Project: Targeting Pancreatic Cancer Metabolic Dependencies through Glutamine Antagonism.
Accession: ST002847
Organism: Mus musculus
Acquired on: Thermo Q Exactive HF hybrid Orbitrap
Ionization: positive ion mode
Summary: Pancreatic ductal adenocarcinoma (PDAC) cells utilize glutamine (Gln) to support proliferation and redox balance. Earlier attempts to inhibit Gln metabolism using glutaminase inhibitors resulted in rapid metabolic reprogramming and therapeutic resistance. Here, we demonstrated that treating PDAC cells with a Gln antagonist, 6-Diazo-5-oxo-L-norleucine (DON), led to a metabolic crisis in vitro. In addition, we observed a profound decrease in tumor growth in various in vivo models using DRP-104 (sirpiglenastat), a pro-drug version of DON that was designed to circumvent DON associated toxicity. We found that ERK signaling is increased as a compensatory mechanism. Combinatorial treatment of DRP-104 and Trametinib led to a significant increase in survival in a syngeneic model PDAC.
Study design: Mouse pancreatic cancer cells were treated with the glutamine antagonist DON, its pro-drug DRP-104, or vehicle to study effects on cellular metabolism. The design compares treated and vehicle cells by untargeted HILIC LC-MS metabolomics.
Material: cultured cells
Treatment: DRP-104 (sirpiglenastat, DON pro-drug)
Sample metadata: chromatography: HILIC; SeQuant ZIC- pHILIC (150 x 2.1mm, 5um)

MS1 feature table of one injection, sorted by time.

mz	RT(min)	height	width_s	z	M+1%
121.8900	24.81	7.7e4	29	-	-
888.7117	24.81	6.8e4	14	-	-
78.0184	24.81	6.6e4	20	-	-
835.7559	24.81	6.3e4	15	-	-
842.7995	24.81	6.1e4	21	-	-
78.0443	24.81	6.1e4	28	-	-
93.7560	24.81	5.8e4	34	-	-
815.7463	24.81	5.5e4	19	-	-
688.3036	24.81	4.0e4	12	-	-
77.9694	24.81	3.7e4	23	-	-
77.9989	24.81	3.7e4	17	-	-
696.8182	24.84	2.9e5	17	-	-
78.0145	24.84	2.8e5	20	-	-
539.8457	24.84	2.8e5	20	-	-
603.8176	24.84	2.6e5	20	-	-
844.7727	24.84	2.6e5	15	-	-
78.0265	24.84	2.5e5	14	-	-
645.8088	24.84	2.3e5	18	-	-
718.8006	24.84	2.3e5	17	-	-
729.7900	24.84	2.2e5	15	-	-
234.8516	24.84	2.2e5	17	-	-
274.8264	24.84	2.1e5	19	-	-
610.8633	24.84	2.0e5	22	-	-
709.7822	24.84	1.8e5	18	-	-
398.8838	24.84	1.8e5	21	-	-
769.8093	24.84	1.8e5	19	-	-
78.0030	24.84	1.6e5	21	-	-
990.7553	24.84	1.5e5	19	-	-
142.9666	24.84	1.4e5	14	-	-
121.9608	24.84	1.3e5	24	-	-
853.7910	24.84	1.3e5	18	-	-
78.0319	24.84	1.2e5	22	-	-
758.8172	24.84	1.1e5	17	-	-
121.9261	24.84	1.0e5	24	-	-
340.7670	24.84	9.3e4	22	-	-
78.0419	24.84	8.5e4	27	-	-
78.0430	24.84	8.4e4	22	-	-
762.7634	24.84	8.4e4	21	-	-
128.9897	24.84	8.4e4	20	-	-
447.3471	24.84	8.3e4	20	-	-
358.9174	24.84	8.2e4	27	-	-
877.7488	24.84	7.7e4	14	-	-
859.7090	24.84	7.1e4	17	-	-
216.7418	24.84	6.1e4	24	-	-
870.2623	24.84	5.5e4	31	-	-
677.3112	24.84	5.4e4	13	-	-
78.0081	24.84	5.4e4	30	-	-
128.9202	24.84	5.4e4	21	-	-
77.9811	24.84	5.3e4	26	-	-
78.0719	24.84	5.3e4	28	-	-
121.8872	24.84	4.7e4	16	-	-
509.3469	24.84	4.6e4	13	-	-
785.2320	24.84	4.4e4	16	-	-
273.9223	24.84	4.2e4	26	-	-
128.6075	24.88	2.4e5	23	-	-
487.6710	24.88	2.3e5	25	-	-
214.0281	24.88	1.3e5	40	-	-
121.8719	24.88	1.2e5	25	-	-
542.3191	24.88	1.2e5	17	-	-
128.8980	24.88	1.2e5	32	-	-
932.7006	24.88	1.1e5	19	-	-
129.0571	24.88	1.1e5	28	-	-
78.0330	24.88	1.0e5	19	-	-
121.9275	24.88	1.0e5	24	-	-
465.8848	24.88	8.6e4	21	-	-
606.2931	24.88	8.5e4	20	-	-
317.9960	24.88	8.1e4	43	-	-
121.9294	24.88	7.8e4	24	-	-
128.9910	24.88	7.1e4	18	-	-
105.9539	24.88	7.0e4	31	-	-
121.9211	24.88	6.7e4	21	-	-
93.7539	24.88	6.6e4	22	-	-
77.9925	24.88	6.1e4	24	-	-
158.1538	24.88	6.0e4	43	-	-
273.8338	24.88	5.7e4	26	-	-
128.9923	24.88	5.5e4	37	-	-
235.7721	24.88	5.2e4	21	-	-
700.7947	24.88	4.8e4	11	-	-
128.9147	24.88	4.8e4	20	-	-
520.3384	24.88	4.2e4	14	-	-
527.8852	24.88	4.1e4	23	-	-
216.0661	24.88	3.9e4	22	-	-
128.6360	24.91	2.8e5	30	3	40
78.0157	24.91	2.6e5	16	-	-
129.2722	24.91	2.4e5	30	-	-
78.0381	24.91	1.5e5	24	-	-
455.8626	24.91	1.2e5	24	-	-
78.0041	24.91	1.1e5	11	-	-
712.2546	24.91	8.8e4	13	-	-
78.0121	24.91	8.5e4	25	-	-
78.0301	24.91	8.3e4	26	-	-
78.0191	24.91	6.6e4	20	-	-
235.7013	24.91	5.3e4	29	-	-
234.1373	24.91	4.9e4	30	-	-
275.9027	24.91	4.8e4	14	-	-
129.0404	24.91	4.8e4	13	-	-
78.0385	24.94	2.3e5	7	-	-
78.0275	24.94	2.2e5	20	-	-
128.9379	24.94	1.7e5	31	-	-
121.9326	24.94	1.2e5	11	-	-
121.9240	24.94	1.1e5	19	-	-
121.9340	24.94	1.0e5	21	-	-
360.8773	24.94	8.6e4	28	-	-
121.9012	24.94	6.1e4	19	-	-
121.8510	24.94	4.9e4	16	-	-
121.8838	24.94	4.5e4	22	-	-
422.8702	24.94	4.3e4	12	-	-
128.9844	24.94	3.8e4	20	-	-
78.0269	24.97	2.1e5	13	-	-
152.9482	24.97	1.2e5	30	-	-
129.0105	24.97	1.0e5	29	-	-
78.0497	24.97	1.0e5	12	-	-
128.9176	24.97	6.8e4	15	-	-
128.9870	24.97	5.8e4	29	-	-
168.9069	24.97	5.1e4	13	-	-
250.8912	24.97	4.7e4	29	-	-
340.7698	24.97	4.4e4	10	-	-
78.0387	24.99	1.8e5	11	-	-
78.0282	24.99	1.0e5	9	-	-
78.0179	24.99	9.7e4	26	-	-
128.8501	24.99	8.1e4	14	-	-
78.0051	24.99	8.0e4	9	-	-
355.2873	24.99	5.1e4	50	-	-
173.0783	24.99	4.3e4	11	-	-
959.7568	24.99	4.2e4	13	-	-
121.8960	25.01	2.6e5	4	-	-
121.9400	25.01	2.5e5	15	-	-
487.6781	25.01	1.6e5	14	-	-
405.1982	25.01	1.2e5	30	-	-
103.9558	25.01	1.2e5	59	-	-
78.0503	25.01	1.1e5	12	-	-
234.8535	25.01	9.9e4	16	-	-
129.0581	25.01	9.1e4	14	-	-
121.8736	25.01	8.1e4	9	-	-
136.0617	25.01	6.3e4	10	-	-
121.9187	25.04	2.7e5	8	-	-
128.9003	25.04	2.4e5	7	-	-
78.0395	25.04	2.2e5	10	-	-
274.8288	25.04	1.1e5	11	-	-
128.9838	25.04	7.2e4	13	-	-
130.9665	25.04	6.4e4	8	-	-
128.8470	25.04	4.1e4	9	-	-
329.0044	25.04	4.0e4	9	-	-
78.0164	25.06	1.7e5	9	-	-
121.8989	25.06	1.1e5	27	-	-
128.9317	25.06	6.5e4	10	-	-
139.1227	25.06	5.2e4	15	-	-
78.0199	25.06	5.1e4	10	-	-
129.1952	25.06	3.7e4	8	-	-
128.6089	25.08	8.0e4	6	-	-
185.1272	25.08	4.2e4	44	-	-
105.1025	25.08	3.7e4	46	-	-
129.0069	25.10	1.8e5	11	-	-
128.9010	25.10	1.6e5	6	-	-
121.9406	25.10	1.4e5	6	-	-
362.0218	25.10	7.8e4	49	-	-
121.9186	25.12	2.0e5	6	-	-
121.8971	25.12	9.3e4	6	-	-
136.0618	25.12	5.6e4	12	-	-
78.0048	25.12	4.8e4	7	-	-
164.9299	25.14	5.6e4	19	-	-
290.8837	25.14	4.3e4	16	-	-
128.9004	25.16	1.1e5	10	-	-
186.9119	25.18	5.4e4	20	-	-
140.9713	25.20	5.5e4	20	-	-
115.1232	25.26	3.7e4	40	-	-
128.9275	25.29	1.3e5	12	-	-
228.0062	25.39	4.8e4	46	-	-
104.1073	25.42	8.0e4	66	-	-
111.0919	25.49	6.3e4	134	-	-
212.0388	25.63	5.2e4	42	1	25
228.1954	25.63	3.8e4	64	-	-
396.8469	25.65	6.3e4	13	-	-
290.8835	25.68	2.0e5	11	-	-
103.9557	25.68	9.4e4	20	-	-
356.8549	25.68	8.6e4	13	-	-
212.1499	25.68	5.2e4	8	-	-
250.8913	25.70	2.9e5	11	-	-
184.9200	25.70	1.1e5	10	-	-
412.8209	25.70	4.1e4	10	-	-
306.8572	25.72	1.1e5	10	-	-
372.8285	25.72	6.3e4	10	-	-
266.8651	25.74	1.6e5	13	-	-
388.8023	25.77	4.2e4	13	-	-
322.8311	25.79	9.4e4	13	-	-
200.8938	25.79	8.4e4	13	-	-
421.1719	25.84	6.5e4	57	1	21
404.7767	25.84	4.1e4	12	-	-
282.8389	25.87	1.7e5	21	-	-
338.8049	25.87	7.3e4	39	-	-
212.1499	25.89	4.4e4	15	-	-
78.9563	25.91	2.0e5	50	-	-
420.7501	25.91	4.1e4	36	-	-
216.8675	25.94	1.2e5	36	-	-
121.9170	25.96	3.6e4	18	-	-
298.8128	26.03	2.3e5	30	-	-
300.8108	26.03	4.9e4	30	-	-
232.8414	26.03	4.9e4	22	-	-
96.9282	26.05	2.7e5	22	-	-
103.9557	26.05	8.4e4	11	-	-
354.7786	26.05	8.3e4	29	-	-
370.7528	26.05	4.5e4	21	-	-
316.7849	26.07	4.2e4	22	-	-
314.7865	26.10	1.5e5	18	-	-
436.7242	26.10	4.2e4	26	-	-
232.0402	26.12	8.6e4	32	-	-
103.9557	26.14	8.9e4	16	-	-
138.9194	26.28	6.7e4	40	-	-
322.8312	26.37	7.4e4	19	-	-
200.8938	26.39	7.9e4	21	-	-
388.8025	26.39	3.6e4	18	-	-
266.8651	26.44	1.3e5	17	-	-
306.8571	26.46	6.6e4	18	-	-
250.8912	26.53	1.2e5	28	-	-
180.9039	26.53	4.3e4	22	-	-
184.9199	26.55	6.9e4	25	-	-
212.1494	26.55	4.7e4	7	-	-
212.0404	26.60	4.6e4	24	-	-
290.8834	26.62	7.3e4	31	-	-
121.9663	26.69	1.3e5	101	-	-
168.0688	26.74	7.1e4	65	-	-
103.9557	26.76	8.2e4	63	-	-
212.0385	26.86	7.2e4	28	-	-
212.1503	26.93	6.2e4	15	-	-
212.0403	26.97	5.3e4	8	-	-
340.8813	27.02	3.7e4	98	-	-
274.9096	27.07	9.5e4	100	-	-
212.1503	27.07	6.6e4	8	-	-
212.1493	27.25	4.8e4	7	-	-
212.0386	27.27	7.3e4	10	-	-
226.9043	27.27	4.2e4	104	-	-
212.0343	27.32	6.5e4	54	-	-
212.1505	27.34	8.0e4	8	-	-
212.1518	27.50	6.1e4	12	-	-
252.0487	27.50	5.0e4	18	-	-
212.0400	27.52	6.0e4	8	-	-
212.0342	27.61	5.9e4	10	-	-
212.1502	27.64	7.6e4	12	-	-
212.0403	27.75	6.7e4	8	-	-
212.1500	27.89	7.5e4	10	1	7
121.9175	27.96	3.6e4	12	-	-
103.9558	28.01	8.7e4	21	-	-
212.0344	28.03	6.9e4	44	-	-
212.1516	28.05	7.6e4	24	-	-
709.9321	28.12	4.3e4	7	-	-
103.9558	28.15	7.6e4	8	-	-
212.0402	28.22	7.2e4	12	-	-
212.1496	28.28	6.4e4	6	-	-
103.9558	28.33	8.8e4	98	-	-
212.0388	28.40	8.0e4	32	-	-
121.9142	28.58	3.7e4	8	-	-
212.0402	28.63	7.5e4	11	-	-
212.1526	28.63	5.4e4	10	-	-
212.0343	28.69	7.0e4	23	-	-
212.0385	28.72	7.7e4	7	-	-
212.0402	28.78	7.1e4	11	-	-
212.0341	28.87	6.4e4	5	-	-
252.0484	28.99	5.2e4	52	-	-
121.9137	29.03	3.9e4	15	-	-
212.1508	29.15	8.7e4	60	-	-
121.9114	29.17	3.6e4	7	-	-
121.9141	29.45	3.9e4	35	-	-
212.1501	29.47	9.2e4	6	-	-
121.9161	29.70	3.7e4	14	-	-
212.1512	29.72	9.3e4	16	-	-
